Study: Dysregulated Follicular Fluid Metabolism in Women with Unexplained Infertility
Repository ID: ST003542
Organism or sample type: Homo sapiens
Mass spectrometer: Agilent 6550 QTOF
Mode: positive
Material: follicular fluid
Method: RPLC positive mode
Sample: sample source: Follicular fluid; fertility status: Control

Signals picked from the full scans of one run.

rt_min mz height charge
16.01 297.1919 8.3e3 -
16.01 164.9272 6.9e3 -
16.01 327.2018 5.7e3 -
16.01 281.2908 4.5e3 -
16.01 437.3395 4.0e3 -
16.01 129.0950 3.2e3 -
16.01 202.1770 2.6e3 -
16.01 352.2290 2.2e3 -
16.01 731.5329 2.0e3 -
16.01 299.2041 1.9e3 -
16.01 430.3991 1.6e3 -
16.01 450.3513 1.5e3 -
16.01 598.4808 1.5e3 -
16.08 284.2021 4.1e3 -
16.08 480.4190 2.2e3 -
16.08 893.6091 1.9e3 -
16.08 182.1872 1.6e3 -
16.08 265.1863 1.5e3 -
16.08 753.5743 1.5e3 -
16.08 717.5773 1.4e3 -
16.08 867.5957 1.2e3 -
16.13 434.2689 1.1e4 1
16.13 596.5998 1.1e4 1
16.13 624.6314 8.6e3 1
16.13 127.0978 7.7e3 -
16.13 836.6543 5.7e3 -
16.13 420.2535 5.2e3 1
16.13 422.3780 3.7e3 -
16.13 142.9459 1.9e3 -
16.13 600.4603 1.6e3 -
16.13 559.2872 1.5e3 -
16.22 328.2254 3.8e3 -
16.22 822.4558 2.8e3 -
16.22 652.6620 2.0e3 -
16.22 151.1092 1.9e3 -
16.22 704.3221 1.7e3 -
16.22 158.0939 1.6e3 -
16.28 638.6472 9.6e3 1
16.28 492.3101 6.6e3 1
16.28 546.3901 3.8e3 -
